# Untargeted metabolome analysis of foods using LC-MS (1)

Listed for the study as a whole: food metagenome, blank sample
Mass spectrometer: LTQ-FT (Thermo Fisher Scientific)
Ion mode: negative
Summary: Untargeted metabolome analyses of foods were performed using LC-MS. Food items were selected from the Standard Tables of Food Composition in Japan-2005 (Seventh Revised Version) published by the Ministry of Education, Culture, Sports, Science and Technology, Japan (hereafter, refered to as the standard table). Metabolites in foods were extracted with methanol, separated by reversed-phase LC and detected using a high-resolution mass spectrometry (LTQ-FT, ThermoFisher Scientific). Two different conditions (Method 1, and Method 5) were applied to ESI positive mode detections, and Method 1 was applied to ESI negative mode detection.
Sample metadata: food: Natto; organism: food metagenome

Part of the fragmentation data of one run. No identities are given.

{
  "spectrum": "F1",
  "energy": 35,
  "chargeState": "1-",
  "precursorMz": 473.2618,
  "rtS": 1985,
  "mzs": [454.3057, 455.3997, 372.2779, 411.3886, 429.2979, 229.0596, 223.0806, 184.9933, 428.3378, 243.1493, 442.3157, 354.2860, 437.4124],
  "intensities": [100, 79, 78, 73, 61, 34, 24, 19, 16, 7, 4, 4, 3]
}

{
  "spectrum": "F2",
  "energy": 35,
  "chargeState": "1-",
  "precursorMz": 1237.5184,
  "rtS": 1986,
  "mzs": [1219.4442, 1048.3900, 1175.3840, 1066.5232, 934.4504, 1201.4507, 1193.6077, 1004.4373, 854.3872, 1157.4486, 890.3951, 1030.4835],
  "intensities": [100, 28, 18, 17, 10, 9, 8, 6, 4, 4, 3, 3]
}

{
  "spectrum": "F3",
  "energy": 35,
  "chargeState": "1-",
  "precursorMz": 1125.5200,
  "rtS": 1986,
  "mzs": [1107.4050, 795.4777, 681.3167, 1089.5349, 1090.3513, 584.2413],
  "intensities": [100, 9, 5, 5, 4, 3]
}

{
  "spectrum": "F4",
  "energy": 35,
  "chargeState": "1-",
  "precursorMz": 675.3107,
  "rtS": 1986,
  "mzs": [645.3708, 657.3981, 646.4088, 388.2726, 627.3383, 658.4351, 457.3000, 389.2847, 628.4261, 499.2875, 427.3823, 371.2183],
  "intensities": [100, 46, 45, 38, 22, 18, 13, 11, 6, 6, 5, 4]
}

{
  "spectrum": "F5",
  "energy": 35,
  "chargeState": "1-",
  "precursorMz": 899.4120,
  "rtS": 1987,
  "mzs": [881.3405, 512.3464, 494.3101, 855.3995, 882.4123, 592.3688, 383.2792, 837.3886, 865.4750, 785.4655, 864.3580, 495.4311, 838.4041, 863.4688, 847.5072, 767.3971, 810.4517],
  "intensities": [100, 78, 42, 28, 26, 19, 12, 10, 10, 8, 7, 6, 6, 5, 4, 4, 3]
}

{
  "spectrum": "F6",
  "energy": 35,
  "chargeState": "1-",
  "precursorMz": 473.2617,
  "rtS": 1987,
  "mzs": [454.3098, 372.2950, 455.3612, 411.3379, 429.4068, 229.1355, 223.1710, 428.3542, 185.0689, 243.1781, 442.3268],
  "intensities": [100, 67, 64, 61, 39, 29, 18, 15, 14, 6, 5]
}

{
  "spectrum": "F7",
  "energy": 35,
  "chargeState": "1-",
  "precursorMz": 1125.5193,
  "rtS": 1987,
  "mzs": [1107.4517, 795.3093, 1090.4403, 584.2451, 681.3054, 1089.4136],
  "intensities": [100, 8, 5, 4, 4, 3]
}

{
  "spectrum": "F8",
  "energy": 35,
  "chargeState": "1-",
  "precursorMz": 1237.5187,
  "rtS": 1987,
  "mzs": [1219.3992, 1048.4885, 1066.4558, 1175.5306, 1201.4490, 1193.5016, 934.4982, 854.4144, 1004.4598, 890.3168, 1157.4568, 952.4860],
  "intensities": [100, 29, 19, 17, 11, 10, 9, 6, 6, 5, 4, 3]
}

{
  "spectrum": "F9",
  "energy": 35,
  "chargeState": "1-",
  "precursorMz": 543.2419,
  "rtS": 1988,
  "mzs": [525.3091, 524.5585, 512.4299, 451.3536, 513.4013],
  "intensities": [100, 12, 10, 4, 4]
}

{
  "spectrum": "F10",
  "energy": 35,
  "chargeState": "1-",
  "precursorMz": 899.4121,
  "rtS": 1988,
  "mzs": [881.3715, 512.3293, 494.3575, 882.4016, 855.4304, 592.3943, 865.4781, 837.3840, 864.4282, 383.3351, 785.5195, 838.4168, 495.4182, 810.4402],
  "intensities": [100, 68, 39, 26, 22, 17, 10, 10, 9, 8, 8, 6, 6, 4]
}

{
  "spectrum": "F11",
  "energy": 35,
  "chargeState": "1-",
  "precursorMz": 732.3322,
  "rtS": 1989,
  "mzs": [714.3201],
  "intensities": [100]
}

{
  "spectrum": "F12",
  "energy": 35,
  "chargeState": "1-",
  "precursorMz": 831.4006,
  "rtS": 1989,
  "mzs": [813.4063, 812.7263, 569.2259],
  "intensities": [100, 10, 3]
}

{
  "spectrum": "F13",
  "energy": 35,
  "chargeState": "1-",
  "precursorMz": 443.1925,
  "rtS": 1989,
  "mzs": [314.3690, 425.2363, 400.2360, 328.2790, 327.2595, 399.4206, 237.0860, 161.0132, 219.0675, 426.2450, 143.0076, 189.0977, 315.3701, 281.1244, 130.9664, 178.9933, 413.8947, 243.1223],
  "intensities": [100, 94, 90, 79, 57, 45, 44, 36, 35, 33, 33, 25, 21, 16, 14, 14, 14, 10]
}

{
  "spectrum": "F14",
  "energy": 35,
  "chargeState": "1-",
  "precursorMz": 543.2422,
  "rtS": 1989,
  "mzs": [525.3458, 524.6013, 512.3394, 451.2466, 507.3236, 513.3641],
  "intensities": [100, 17, 14, 5, 4, 3]
}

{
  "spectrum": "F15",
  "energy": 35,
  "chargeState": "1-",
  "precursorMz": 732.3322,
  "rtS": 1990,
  "mzs": [714.3137],
  "intensities": [100]
}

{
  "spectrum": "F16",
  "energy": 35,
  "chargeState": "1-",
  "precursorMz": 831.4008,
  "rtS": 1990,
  "mzs": [813.5146, 812.8382, 569.3643],
  "intensities": [100, 17, 5]
}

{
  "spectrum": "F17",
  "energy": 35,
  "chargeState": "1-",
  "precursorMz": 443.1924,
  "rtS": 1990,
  "mzs": [400.3589, 314.2643, 425.1995, 328.3369, 426.2384, 237.1699, 161.0385, 143.0596, 327.2633, 219.2188, 281.1694, 189.1528, 315.3621, 414.3109, 263.1311, 179.1198, 180.1628, 131.0645],
  "intensities": [100, 85, 68, 66, 49, 46, 42, 37, 36, 30, 26, 19, 16, 16, 16, 15, 13, 12]
}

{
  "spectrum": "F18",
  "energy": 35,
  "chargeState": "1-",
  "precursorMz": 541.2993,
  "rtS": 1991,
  "mzs": [511.3743, 523.2955, 394.2767, 331.2994, 313.2761, 424.3640, 266.2263],
  "intensities": [100, 20, 12, 7, 5, 5, 4]
}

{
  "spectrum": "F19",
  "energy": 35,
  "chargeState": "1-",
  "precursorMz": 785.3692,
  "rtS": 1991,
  "mzs": [767.3175, 494.3674, 512.3398, 592.2786, 383.3619, 741.6064, 495.4365],
  "intensities": [100, 48, 35, 22, 8, 6, 6]
}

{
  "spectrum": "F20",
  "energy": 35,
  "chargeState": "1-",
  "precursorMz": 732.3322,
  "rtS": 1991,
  "mzs": [714.3776],
  "intensities": [100]
}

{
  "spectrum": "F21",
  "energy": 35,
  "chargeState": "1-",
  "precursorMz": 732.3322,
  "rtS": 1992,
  "mzs": [714.3787, 715.3447],
  "intensities": [100, 37]
}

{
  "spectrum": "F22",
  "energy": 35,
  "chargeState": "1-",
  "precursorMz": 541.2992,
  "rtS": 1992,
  "mzs": [511.3876, 523.3268, 394.2488, 331.2311, 313.2357, 424.3185],
  "intensities": [100, 20, 11, 8, 7, 5]
}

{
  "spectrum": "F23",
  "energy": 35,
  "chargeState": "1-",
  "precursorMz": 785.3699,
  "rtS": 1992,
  "mzs": [767.4121, 494.3791, 512.4427, 592.2800, 766.5703, 741.5194, 495.3090, 383.3818],
  "intensities": [100, 58, 42, 26, 17, 7, 7, 6]
}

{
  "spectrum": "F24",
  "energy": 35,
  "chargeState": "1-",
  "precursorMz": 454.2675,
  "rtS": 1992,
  "mzs": [310.2364, 266.2863, 412.4015, 145.0696, 438.4123, 180.1372, 437.3735, 209.1299, 411.7409, 381.2443, 129.0497, 394.3801, 426.2856, 244.1525, 340.3951, 229.2189, 339.3382, 228.2445],
  "intensities": [100, 92, 70, 50, 49, 31, 17, 16, 13, 13, 12, 11, 10, 8, 6, 6, 5, 5]
}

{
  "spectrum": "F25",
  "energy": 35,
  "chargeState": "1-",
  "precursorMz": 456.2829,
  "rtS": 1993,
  "mzs": [310.1717, 266.2986, 412.3744, 145.0815, 438.3168, 179.9966, 209.1748, 437.2940, 129.1013, 244.0074, 226.1427, 411.6800, 426.2466, 227.7829, 381.1361, 340.3127, 327.3490, 208.1663],
  "intensities": [100, 88, 81, 49, 47, 34, 16, 15, 13, 12, 9, 8, 7, 6, 6, 5, 5, 3]
}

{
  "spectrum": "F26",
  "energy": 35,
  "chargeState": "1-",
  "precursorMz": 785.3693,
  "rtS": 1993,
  "mzs": [767.4620, 494.3150, 512.4006, 592.3215, 741.5132, 495.3138, 383.3873, 754.4457, 723.3629, 740.4572, 656.2034],
  "intensities": [100, 50, 44, 31, 12, 8, 8, 5, 4, 4, 3]
}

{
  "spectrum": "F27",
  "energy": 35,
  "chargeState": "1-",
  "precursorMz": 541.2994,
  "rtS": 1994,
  "mzs": [511.3792, 523.3947, 394.3451, 331.2160, 313.3214, 424.3229],
  "intensities": [100, 20, 13, 7, 6, 5]
}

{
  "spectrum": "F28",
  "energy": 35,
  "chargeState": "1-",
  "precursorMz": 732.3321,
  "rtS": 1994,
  "mzs": [714.3735, 715.3584],
  "intensities": [100, 40]
}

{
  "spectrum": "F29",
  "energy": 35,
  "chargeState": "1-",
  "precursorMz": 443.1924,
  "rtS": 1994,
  "mzs": [400.3234, 425.2657, 237.1637, 314.2294, 426.2275, 161.0425, 219.1562, 281.1012, 180.0560, 263.1029, 328.3395, 142.9272, 327.3239, 189.2283, 399.3160, 178.9335, 414.3350, 356.1625],
  "intensities": [100, 46, 27, 26, 20, 17, 17, 15, 14, 13, 13, 12, 9, 9, 9, 7, 7, 7]
}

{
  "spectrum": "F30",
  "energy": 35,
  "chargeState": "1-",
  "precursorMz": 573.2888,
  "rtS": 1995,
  "mzs": [555.3218, 511.4156],
  "intensities": [100, 7]
}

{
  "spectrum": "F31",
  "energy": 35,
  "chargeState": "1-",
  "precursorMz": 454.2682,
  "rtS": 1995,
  "mzs": [310.1371, 412.4677, 266.3307, 438.3991, 145.0475, 180.1209, 209.2310, 244.2448, 381.2519, 437.3472, 327.1838, 129.1167, 228.1368, 226.2118],
  "intensities": [100, 78, 74, 48, 44, 33, 17, 11, 8, 7, 7, 6, 5, 5]
}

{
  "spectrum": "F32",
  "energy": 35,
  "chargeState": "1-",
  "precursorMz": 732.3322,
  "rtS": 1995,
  "mzs": [714.3938, 715.3658],
  "intensities": [100, 38]
}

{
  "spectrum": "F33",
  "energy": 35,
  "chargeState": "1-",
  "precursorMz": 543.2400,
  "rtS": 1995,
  "mzs": [525.3248, 512.3917, 414.3481, 524.3298, 451.3484, 507.3327, 513.4166, 371.3738],
  "intensities": [100, 16, 15, 13, 5, 5, 5, 3]
}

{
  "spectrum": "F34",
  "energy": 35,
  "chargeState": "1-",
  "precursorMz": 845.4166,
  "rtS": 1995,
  "mzs": [827.4048, 826.6688, 569.2318, 800.3798],
  "intensities": [100, 15, 3, 3]
}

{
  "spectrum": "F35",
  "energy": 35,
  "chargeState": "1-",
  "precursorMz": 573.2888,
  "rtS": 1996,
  "mzs": [555.2839, 511.2714],
  "intensities": [100, 7]
}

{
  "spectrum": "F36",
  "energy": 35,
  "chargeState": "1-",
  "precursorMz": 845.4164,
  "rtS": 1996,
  "mzs": [827.4167, 826.4077, 569.2441],
  "intensities": [100, 8, 3]
}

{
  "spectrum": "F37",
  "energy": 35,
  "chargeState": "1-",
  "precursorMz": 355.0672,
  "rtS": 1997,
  "mzs": [190.9874, 209.0581, 224.1042, 337.1337, 130.0540, 227.0478, 147.0835, 240.2574, 310.3613, 206.1125, 336.0452, 281.2171, 126.9951],
  "intensities": [100, 35, 26, 10, 8, 7, 6, 6, 6, 4, 4, 3, 3]
}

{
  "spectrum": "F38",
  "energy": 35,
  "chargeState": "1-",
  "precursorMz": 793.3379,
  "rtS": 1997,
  "mzs": [775.2890, 561.3400, 757.4324],
  "intensities": [100, 6, 4]
}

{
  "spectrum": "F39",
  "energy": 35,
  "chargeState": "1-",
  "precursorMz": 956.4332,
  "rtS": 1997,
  "mzs": [938.3401, 912.4388, 894.3704, 939.5060, 895.3467, 710.5141, 520.3767, 648.3528, 920.4055, 666.4164, 877.4169],
  "intensities": [100, 53, 38, 24, 9, 9, 6, 6, 5, 5, 4]
}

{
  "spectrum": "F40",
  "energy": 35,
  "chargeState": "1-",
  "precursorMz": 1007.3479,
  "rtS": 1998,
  "mzs": [989.3755, 483.2217, 988.7646, 769.2689, 962.4510, 727.1613, 829.2666, 787.3735, 847.2224, 889.3705, 843.3467, 825.2755, 667.2346, 963.5605, 641.4028, 337.2296, 697.0959, 525.2158],
  "intensities": [100, 91, 55, 36, 28, 24, 18, 18, 17, 16, 13, 13, 11, 10, 9, 8, 8, 8]
}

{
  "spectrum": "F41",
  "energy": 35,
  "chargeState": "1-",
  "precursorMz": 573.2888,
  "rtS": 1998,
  "mzs": [555.3134, 511.4077],
  "intensities": [100, 8]
}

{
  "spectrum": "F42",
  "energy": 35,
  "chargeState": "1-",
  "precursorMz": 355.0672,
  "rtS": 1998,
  "mzs": [190.9605, 209.0663, 337.1489, 224.2024, 336.3527, 146.9865, 266.2328, 310.2729, 240.2278, 130.0191],
  "intensities": [100, 29, 8, 7, 6, 6, 4, 4, 4, 4]
}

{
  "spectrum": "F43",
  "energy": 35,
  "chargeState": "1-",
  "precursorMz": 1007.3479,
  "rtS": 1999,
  "mzs": [991.4884, 990.8044, 483.2836, 485.3216, 484.3120, 880.3666, 831.0867, 891.1818, 771.3237, 729.3763, 819.2510, 829.2914, 770.5273, 923.7821, 789.3445, 992.6761, 965.3643, 727.2623],
  "intensities": [100, 47, 26, 23, 22, 20, 15, 13, 11, 10, 9, 7, 7, 6, 6, 6, 5, 4]
}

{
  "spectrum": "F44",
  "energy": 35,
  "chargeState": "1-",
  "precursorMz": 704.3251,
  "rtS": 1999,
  "mzs": [377.3741, 589.3609, 685.3511, 686.3389, 474.2288, 588.3790, 660.3965, 570.4007, 687.2662, 659.4262, 642.4431, 668.3637, 667.5086, 229.0730],
  "intensities": [100, 56, 54, 35, 35, 26, 10, 9, 7, 5, 5, 4, 4, 3]
}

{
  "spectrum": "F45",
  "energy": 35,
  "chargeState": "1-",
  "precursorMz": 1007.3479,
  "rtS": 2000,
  "mzs": [989.1769, 483.2309, 727.1974, 769.1879, 962.5172, 787.2128, 337.1941, 829.2595, 847.1917, 889.3418, 825.3213, 843.1752, 963.4883, 667.3929, 885.3102, 525.2317, 697.3708, 945.3793],
  "intensities": [100, 60, 21, 19, 19, 18, 13, 11, 11, 10, 8, 8, 8, 6, 6, 5, 4, 4]
}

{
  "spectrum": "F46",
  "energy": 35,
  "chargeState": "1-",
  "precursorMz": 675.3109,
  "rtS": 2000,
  "mzs": [645.3498, 657.3723, 388.2876, 656.3480, 627.3577, 457.3224, 427.3456, 499.3061, 371.3054, 389.2176],
  "intensities": [100, 41, 27, 24, 18, 8, 5, 4, 4, 4]
}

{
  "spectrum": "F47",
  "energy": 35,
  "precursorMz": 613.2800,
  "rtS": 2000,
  "mzs": [595.3615, 568.3799, 466.4075, 594.6090, 569.3607, 577.3459, 484.4367, 355.3354],
  "intensities": [100, 35, 21, 18, 12, 11, 4, 3]
}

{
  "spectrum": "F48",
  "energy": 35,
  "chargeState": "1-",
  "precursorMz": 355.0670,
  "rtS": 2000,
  "mzs": [191.0564, 209.1013, 336.9993, 224.1169, 146.9978],
  "intensities": [100, 35, 16, 5, 4]
}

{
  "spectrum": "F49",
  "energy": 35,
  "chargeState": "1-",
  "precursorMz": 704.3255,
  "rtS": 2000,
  "mzs": [377.3774, 589.3910, 685.3979, 474.3250, 588.3823, 686.3710, 660.4742, 570.4595, 687.3540, 667.3961, 642.4624, 694.6647, 615.5046, 659.4179, 229.1436],
  "intensities": [100, 64, 56, 34, 28, 20, 11, 10, 5, 5, 4, 4, 4, 4, 3]
}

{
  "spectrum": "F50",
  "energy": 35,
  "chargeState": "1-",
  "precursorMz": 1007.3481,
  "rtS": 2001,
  "mzs": [989.3752, 483.3324, 962.4561, 787.3671, 769.3293, 727.2822, 988.5367, 829.2097, 847.2655, 889.0396, 963.4811, 337.1168, 685.2501, 667.2860, 843.3470, 641.3106, 825.2103, 918.4597],
  "intensities": [100, 83, 38, 31, 26, 21, 18, 16, 15, 10, 10, 9, 9, 8, 7, 5, 4, 4]
}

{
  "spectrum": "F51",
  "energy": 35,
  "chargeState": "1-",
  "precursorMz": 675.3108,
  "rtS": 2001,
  "mzs": [645.3914, 657.3655, 388.2444, 656.3362, 627.3091, 457.3936, 499.2973, 427.3572, 389.3109, 371.3318, 639.4566],
  "intensities": [100, 44, 31, 26, 18, 6, 6, 5, 4, 3, 3]
}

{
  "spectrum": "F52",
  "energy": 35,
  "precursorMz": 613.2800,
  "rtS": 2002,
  "mzs": [595.2493, 568.3695, 466.4205, 577.3345, 569.4455],
  "intensities": [100, 22, 15, 9, 6]
}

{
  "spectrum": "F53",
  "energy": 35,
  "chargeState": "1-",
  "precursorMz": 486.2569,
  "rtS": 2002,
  "mzs": [442.2859, 468.2760, 241.1298, 456.4188, 385.3252, 455.3435, 238.2038, 467.4778, 469.3635, 371.3038, 357.2792, 451.3269, 197.1891, 367.2190, 370.3989, 452.4511, 424.4240, 244.1947],
  "intensities": [100, 71, 58, 31, 28, 21, 18, 15, 13, 8, 5, 5, 5, 4, 4, 4, 3, 3]
}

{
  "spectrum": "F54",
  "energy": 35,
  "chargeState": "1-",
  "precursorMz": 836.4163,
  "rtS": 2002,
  "mzs": [818.4006, 553.3067],
  "intensities": [100, 6]
}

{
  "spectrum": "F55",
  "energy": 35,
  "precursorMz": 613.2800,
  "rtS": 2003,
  "mzs": [595.3660, 568.3889, 466.3298, 594.6029, 569.4394, 577.4516, 484.3606],
  "intensities": [100, 22, 19, 16, 10, 9, 3]
}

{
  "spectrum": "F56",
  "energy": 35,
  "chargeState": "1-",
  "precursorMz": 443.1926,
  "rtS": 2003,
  "mzs": [425.2247, 412.4042, 327.3344, 313.2753, 424.3371, 325.3282, 328.3193, 413.4563, 281.0957, 225.1747, 314.3490, 398.3358, 326.3793, 237.1629, 399.2832, 356.4017, 161.0180, 227.1432],
  "intensities": [100, 29, 27, 23, 22, 19, 18, 18, 15, 15, 15, 15, 14, 13, 11, 10, 9, 9]
}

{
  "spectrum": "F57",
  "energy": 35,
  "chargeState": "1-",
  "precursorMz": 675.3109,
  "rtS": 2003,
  "mzs": [645.5401, 657.3441, 388.2986, 656.3583, 627.4236, 457.2938, 644.9362, 499.2628, 427.3271, 371.2371, 639.4139],
  "intensities": [100, 41, 32, 26, 20, 10, 7, 5, 4, 4, 3]
}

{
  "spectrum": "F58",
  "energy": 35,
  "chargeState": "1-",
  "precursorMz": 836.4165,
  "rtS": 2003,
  "mzs": [818.4642, 817.8481, 553.3568],
  "intensities": [100, 11, 7]
}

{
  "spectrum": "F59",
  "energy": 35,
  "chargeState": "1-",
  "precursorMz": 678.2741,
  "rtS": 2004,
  "mzs": [660.3681, 561.2288, 659.5274, 647.3631, 463.2396, 543.1876, 661.3124, 648.3935, 629.3470, 389.2697],
  "intensities": [100, 52, 38, 35, 14, 9, 9, 8, 7, 5]
}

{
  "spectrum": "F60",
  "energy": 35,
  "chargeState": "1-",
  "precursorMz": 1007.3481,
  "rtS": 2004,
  "mzs": [990.4088, 989.6493, 483.2221, 963.5363, 484.2746, 788.3394, 728.2526, 830.1207, 919.6791, 847.9954, 525.3535, 769.4395, 727.2475, 826.3348, 770.4155, 846.5385, 964.6064, 667.3727],
  "intensities": [100, 69, 50, 39, 26, 22, 19, 16, 14, 14, 12, 12, 11, 10, 9, 9, 8, 8]
}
